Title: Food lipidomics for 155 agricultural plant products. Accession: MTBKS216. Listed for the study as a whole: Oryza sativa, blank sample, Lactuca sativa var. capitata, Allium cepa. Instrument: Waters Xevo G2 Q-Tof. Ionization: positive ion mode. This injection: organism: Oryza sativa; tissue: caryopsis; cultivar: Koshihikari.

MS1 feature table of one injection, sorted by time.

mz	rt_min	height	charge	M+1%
271.156	2.81	6.2e2	-	-
101.058	2.81	6.1e2	-	-
363.256	2.81	6.0e2	-	-
179.110	2.81	1.1e3	-	-
199.097	2.81	8.1e2	-	-
205.085	2.82	1.1e3	-	-
288.183	2.82	1.0e3	-	-
229.149	2.82	9.3e2	-	-
237.146	2.83	1.2e3	-	-
129.103	2.83	9.2e2	-	-
267.164	2.83	8.1e2	-	-
185.082	2.83	7.9e2	-	-
274.167	2.83	7.3e2	-	-
223.134	2.83	6.4e2	-	-
181.125	2.83	8.6e2	-	-
109.068	2.83	6.4e2	-	-
123.084	2.84	1.5e3	-	-
271.269	2.84	6.9e2	-	-
119.085	2.84	7.2e2	-	-
130.163	2.84	7.0e2	-	-
137.098	2.84	6.7e2	-	-
183.106	2.84	1.2e3	-	-
195.119	2.84	8.5e2	-	-
171.150	2.85	1.8e3	-	-
228.130	2.85	1.1e3	-	-
211.093	2.85	8.1e2	-	-
288.180	2.85	7.6e2	-	-
269.252	2.85	7.3e2	-	-
267.160	2.85	7.2e2	-	-
267.120	2.85	6.6e2	-	-
157.087	2.86	1.0e3	-	-
193.123	2.86	7.0e2	-	-
318.195	2.86	6.9e2	-	-
243.127	2.86	6.6e2	-	-
241.144	2.86	6.0e2	-	-
195.136	2.87	1.1e3	-	-
115.082	2.87	8.5e2	-	-
227.201	2.87	8.4e2	-	-
269.176	2.87	7.6e2	-	-
211.097	2.87	1.1e3	-	-
255.165	2.88	9.8e2	-	-
103.112	2.88	8.0e2	-	-
209.114	2.88	7.0e2	-	-
274.165	2.88	6.0e2	-	-
141.089	2.89	6.3e2	-	-
139.046	2.90	1.1e3	-	-
260.153	2.90	8.7e2	-	-
213.148	2.90	7.6e2	-	-
244.196	2.90	1.3e3	-	-
225.113	2.90	8.3e2	-	-
255.159	2.91	1.2e3	-	-
213.115	2.91	1.1e3	-	-
119.090	2.91	9.8e2	-	-
269.248	2.91	9.0e2	-	-
183.109	2.91	7.3e2	-	-
173.132	2.91	1.0e3	-	-
280.165	2.91	7.2e2	-	-
197.117	2.92	9.7e2	-	-
193.150	2.92	7.4e2	-	-
211.170	2.92	7.4e2	-	-
182.192	2.92	8.9e2	-	-
137.097	2.92	6.5e2	-	-
287.224	2.93	6.0e2	-	-
408.308	2.93	1.5e3	-	-
246.173	2.93	1.0e3	-	-
424.279	2.93	7.0e2	-	-
141.095	2.93	6.5e2	-	-
183.103	2.93	1.5e3	-	-
127.112	2.93	9.3e2	-	-
280.161	2.93	7.9e2	-	-
226.185	2.93	7.5e2	-	-
169.123	2.93	6.3e2	-	-
209.154	2.94	1.0e3	-	-
146.981	2.94	6.9e2	-	-
155.071	2.94	6.4e2	-	-
155.112	2.94	9.4e2	-	-
253.147	2.95	8.9e2	-	-
684.540	2.95	6.6e2	-	-
201.109	2.95	1.5e3	-	-
223.137	2.95	1.1e3	-	-
257.139	2.95	7.4e2	-	-
241.146	2.95	7.4e2	-	-
209.114	2.95	7.3e2	-	-
241.109	2.95	7.2e2	-	-
151.102	2.95	6.5e2	-	-
111.081	2.95	6.3e2	-	-
355.315	2.95	6.3e2	-	-
183.105	2.96	1.6e3	-	-
213.114	2.96	1.6e3	-	-
157.087	2.96	1.3e3	-	-
181.122	2.96	1.1e3	-	-
267.154	2.96	1.1e3	-	-
243.123	2.96	7.9e2	-	-
227.205	2.96	7.6e2	-	-
311.298	2.96	7.3e2	-	-
229.106	2.96	9.7e2	-	-
439.318	2.96	6.6e2	-	-
283.269	2.96	6.5e2	-	-
215.165	2.96	6.4e2	-	-
199.098	2.97	8.6e2	-	-
288.174	2.97	7.0e2	-	-
419.309	2.97	6.1e2	-	-
213.150	2.98	6.2e2	-	-
101.061	2.98	7.1e2	-	-
251.168	2.98	6.9e2	-	-
195.134	2.99	9.0e2	-	-
304.171	2.99	8.7e2	-	-
234.129	2.99	8.6e2	-	-
193.128	2.99	7.6e2	-	-
140.070	2.99	6.0e2	-	-
181.085	2.99	6.3e2	-	-
384.348	3.00	1.2e3	-	-
171.147	3.00	1.1e3	-	-
213.185	3.00	9.0e2	-	-
153.090	3.00	8.3e2	-	-
409.305	3.00	7.4e2	-	-
279.229	3.00	7.3e2	-	-
357.298	3.00	7.2e2	-	-
255.194	3.00	6.3e2	-	-
293.172	3.00	6.3e2	-	-
121.126	3.00	6.2e2	-	-
211.135	3.00	1.9e3	-	-
167.107	3.00	9.4e2	-	-
253.141	3.00	7.8e2	-	-
269.142	3.00	6.9e2	-	-
439.321	3.01	1.9e3	1	24
139.076	3.01	8.0e2	-	-
262.166	3.01	7.9e2	-	-
183.102	3.01	1.6e3	-	-
188.960	3.01	1.5e3	-	-
171.103	3.01	1.4e3	-	-
255.161	3.01	1.0e3	-	-
225.188	3.01	9.8e2	-	-
223.133	3.01	8.3e2	-	-
225.147	3.01	7.2e2	-	-
185.081	3.01	7.1e2	-	-
185.118	3.01	1.2e3	-	-
201.113	3.01	1.1e3	-	-
205.086	3.01	9.2e2	-	-
241.108	3.01	7.3e2	-	-
457.332	3.01	6.5e2	-	-
213.148	3.01	6.4e2	-	-
269.250	3.02	7.9e2	-	-
187.133	3.02	7.8e2	-	-
287.191	3.02	7.5e2	-	-
193.145	3.02	6.8e2	-	-
246.172	3.02	6.2e2	-	-
144.984	3.02	1.2e3	-	-
418.354	3.02	8.4e2	-	-
227.204	3.02	6.8e2	-	-
260.151	3.03	1.0e3	-	-
311.313	3.03	1.4e3	-	-
229.180	3.03	9.8e2	-	-
262.163	3.03	8.8e2	-	-
274.167	3.03	8.3e2	-	-
171.134	3.03	8.0e2	-	-
281.136	3.03	7.3e2	-	-
199.174	3.03	7.2e2	-	-
115.076	3.04	1.2e3	-	-
205.087	3.04	8.7e2	-	-
255.123	3.04	7.0e2	-	-
139.110	3.04	6.6e2	-	-
243.126	3.04	9.3e2	-	-
241.158	3.04	8.1e2	-	-
260.155	3.04	8.1e2	-	-
384.340	3.04	8.1e2	-	-
251.129	3.04	7.1e2	-	-
195.139	3.04	6.5e2	-	-
229.143	3.05	1.3e3	-	-
376.338	3.05	1.1e3	-	-
251.185	3.05	1.1e3	-	-
382.300	3.05	7.6e2	-	-
359.316	3.05	1.5e3	-	-
171.105	3.05	1.1e3	-	-
173.080	3.05	1.0e3	-	-
383.321	3.05	9.8e2	-	-
211.126	3.05	9.7e2	-	-
239.129	3.05	8.9e2	-	-
169.123	3.05	8.0e2	-	-
179.107	3.05	6.5e2	-	-
209.115	3.05	1.4e3	-	-
401.339	3.05	1.1e3	-	-
341.306	3.05	7.6e2	-	-
288.183	3.05	7.4e2	-	-
360.316	3.05	7.4e2	-	-
183.101	3.06	1.6e3	-	-
129.104	3.06	9.4e2	-	-
241.143	3.06	8.9e2	-	-
419.314	3.06	8.2e2	-	-
139.052	3.07	7.7e2	-	-
305.245	3.07	1.6e3	1	26
181.084	3.07	7.2e2	-	-
199.134	3.07	6.7e2	-	-
193.123	3.07	6.2e2	-	-
271.191	3.08	6.4e2	-	-
140.069	3.08	6.3e2	-	-
502.406	3.08	6.0e2	-	-
267.147	3.09	9.3e2	-	-
603.459	3.09	7.6e2	-	-
137.097	3.09	6.9e2	-	-
185.119	3.09	6.4e2	-	-
199.095	3.09	6.4e2	-	-
244.155	3.10	8.2e2	-	-
276.150	3.10	6.7e2	-	-
425.304	3.10	1.5e3	1	32
187.097	3.10	1.3e3	-	-
269.246	3.10	8.6e2	-	-
427.360	3.11	1.2e3	-	-
225.110	3.11	1.1e3	-	-
528.427	3.11	8.2e2	-	-
255.157	3.12	1.4e3	-	-
141.092	3.12	1.0e3	-	-
234.132	3.12	9.9e2	-	-
185.080	3.13	6.3e2	-	-
215.168	3.14	6.4e2	-	-
195.137	3.15	9.8e2	-	-
336.325	3.16	1.2e3	-	-
139.050	3.16	1.0e3	-	-
279.111	3.16	7.5e2	-	-
425.386	3.16	7.0e2	-	-
260.149	3.17	1.2e3	-	-
213.152	3.17	9.4e2	-	-
465.371	3.17	7.4e2	-	-
150.026	3.17	6.9e2	-	-
524.390	3.18	1.0e3	-	-
251.185	3.18	9.4e2	-	-
199.167	3.18	6.8e2	-	-
246.173	3.18	6.6e2	-	-
437.340	3.19	1.6e3	-	-
255.200	3.19	9.0e2	-	-
478.352	3.19	7.9e2	-	-
209.083	3.19	7.2e2	-	-
253.179	3.19	7.0e2	-	-
205.122	3.19	7.0e2	-	-
524.397	3.19	6.7e2	-	-
211.133	3.20	1.4e3	-	-
311.293	3.20	1.2e3	-	-
229.106	3.20	8.7e2	-	-
274.165	3.20	6.8e2	-	-
165.089	3.20	6.8e2	-	-
113.134	3.20	6.3e2	-	-
229.142	3.22	1.2e3	-	-
101.062	3.22	8.0e2	-	-
422.325	3.23	1.8e3	-	-
129.103	3.23	1.1e3	-	-
213.112	3.24	1.2e3	-	-
407.356	3.24	9.5e2	-	-
492.351	3.24	8.6e2	-	-
223.135	3.24	7.1e2	-	-
592.457	3.25	1.9e3	1	34
228.196	3.25	1.7e3	-	-
428.360	3.25	1.7e3	-	-
295.221	3.25	6.2e2	-	-
388.343	3.27	1.6e3	-	-
209.073	3.27	6.6e2	-	-
597.418	3.28	1.3e3	1	31
799.591	3.28	1.2e3	-	-
269.136	3.28	1.2e3	-	-
425.377	3.29	1.6e3	1	44
610.504	3.29	1.2e3	-	-
260.150	3.29	1.0e3	-	-
123.115	3.29	7.9e2	-	-
283.157	3.29	7.1e2	-	-
225.149	3.30	7.8e2	-	-
251.195	3.30	6.1e2	-	-
440.374	3.31	1.8e3	-	-
424.351	3.31	8.0e2	-	-
181.123	3.31	6.5e2	-	-
193.144	3.31	6.2e2	-	-
228.197	3.32	1.5e3	-	-
121.123	3.32	1.1e3	-	-
441.374	3.32	9.3e2	-	-
421.329	3.32	9.2e2	-	-
269.252	3.32	7.1e2	-	-
227.198	3.32	6.6e2	-	-
775.558	3.32	6.0e2	-	-
445.362	3.33	1.6e3	-	-
424.323	3.33	9.7e2	-	-
255.125	3.33	8.4e2	-	-
101.061	3.33	7.0e2	-	-
272.148	3.33	6.6e2	-	-
774.565	3.34	1.7e3	-	-
141.087	3.34	1.0e3	-	-
436.329	3.34	7.8e2	-	-
151.102	3.35	7.0e2	-	-
144.982	3.36	8.0e2	-	-
151.094	3.36	6.4e2	-	-
262.164	3.36	6.2e2	-	-
228.195	3.37	1.9e3	-	-
255.155	3.37	1.3e3	-	-
188.955	3.37	1.1e3	-	-
119.091	3.37	8.4e2	-	-
635.457	3.38	8.4e2	-	-
280.160	3.38	8.2e2	-	-
185.117	3.38	8.0e2	-	-
211.097	3.38	7.8e2	-	-
666.531	3.38	6.2e2	-	-
774.548	3.39	1.1e3	-	-
205.079	3.39	1.0e3	-	-
405.293	3.39	7.6e2	-	-
246.170	3.39	6.0e2	-	-
610.497	3.40	1.5e3	-	-
611.503	3.40	9.4e2	-	-
241.145	3.40	7.6e2	-	-
450.345	3.40	6.5e2	-	-
445.360	3.41	6.7e2	-	-
666.544	3.42	9.0e2	-	-
800.579	3.42	8.5e2	-	-
261.149	3.42	7.9e2	-	-
193.123	3.42	7.5e2	-	-
167.110	3.42	6.5e2	-	-
245.138	3.44	1.1e3	-	-
157.087	3.44	8.4e2	-	-
449.346	3.44	7.7e2	-	-
251.186	3.47	1.2e3	-	-
288.182	3.47	7.7e2	-	-
155.072	3.47	6.8e2	-	-
267.152	3.48	9.0e2	-	-
111.092	3.48	7.9e2	-	-
153.091	3.48	7.3e2	-	-
127.078	3.48	6.5e2	-	-
427.353	3.51	9.5e2	-	-
213.147	3.51	6.5e2	-	-
446.377	3.54	6.6e2	-	-
416.368	3.56	1.5e3	-	-
477.370	3.56	1.4e3	-	-
464.372	3.56	8.0e2	-	-
426.382	3.56	7.6e2	-	-
193.126	3.56	7.6e2	-	-
275.165	3.58	1.1e3	-	-
422.327	3.58	7.3e2	-	-
227.202	3.58	6.2e2	-	-
251.193	3.60	7.5e2	-	-
211.100	3.60	7.0e2	-	-
185.119	3.60	6.9e2	-	-
197.117	3.61	1.2e3	-	-
262.161	3.62	9.0e2	-	-
449.351	3.62	8.1e2	-	-
213.151	3.62	7.3e2	-	-
267.157	3.64	9.0e2	-	-
193.141	3.64	8.6e2	-	-
269.180	3.64	7.5e2	-	-
401.362	3.64	7.1e2	-	-
450.350	3.64	6.5e2	1	45
239.163	3.64	6.3e2	-	-
421.329	3.65	1.5e3	-	-
445.369	3.65	1.0e3	-	-
371.318	3.65	1.0e3	-	-
243.122	3.65	9.3e2	-	-
253.146	3.65	7.5e2	-	-
195.130	3.65	7.2e2	-	-
430.388	3.67	1.4e3	-	-
213.114	3.67	1.1e3	-	-
205.088	3.67	1.0e3	-	-
493.354	3.69	9.4e2	-	-
187.097	3.69	8.9e2	-	-
460.414	3.69	8.5e2	-	-
384.349	3.69	6.4e2	-	-
613.483	3.69	6.0e2	-	-
171.148	3.70	1.5e3	-	-
190.959	3.70	1.4e3	-	-
612.523	3.70	1.2e3	-	-
393.290	3.70	1.2e3	-	-
239.128	3.70	1.0e3	-	-
877.548	3.70	9.8e2	-	-
476.413	3.71	1.7e3	-	-
433.321	3.71	1.4e3	-	-
153.090	3.71	1.2e3	-	-
251.184	3.71	1.1e3	-	-
225.115	3.71	7.7e2	-	-
285.167	3.71	6.2e2	-	-
566.419	3.72	1.4e3	-	-
416.380	3.72	1.1e3	-	-
592.493	3.72	8.0e2	-	-
195.140	3.72	7.5e2	-	-
165.093	3.74	1.3e3	-	-
463.380	3.74	9.8e2	-	-
229.140	3.74	9.5e2	-	-
436.347	3.74	8.3e2	-	-
482.398	3.74	7.9e2	-	-
241.140	3.74	7.7e2	-	-
179.108	3.74	6.4e2	-	-
205.125	3.75	1.1e3	-	-
170.132	3.76	1.5e3	-	-
241.145	3.76	9.0e2	-	-
114.093	3.76	6.6e2	-	-
592.484	3.77	1.1e3	-	-
129.107	3.77	8.6e2	-	-
183.102	3.78	1.7e3	-	-
671.468	3.78	1.3e3	-	-
616.457	3.78	9.0e2	-	-
655.427	3.78	8.5e2	-	-
209.120	3.78	7.0e2	-	-
246.170	3.78	6.3e2	-	-
421.388	3.79	1.3e3	-	-
245.137	3.79	7.7e2	-	-
153.093	3.79	7.5e2	-	-
213.118	3.79	6.7e2	-	-
956.643	3.80	1.7e3	-	-
961.591	3.80	1.7e3	1	67
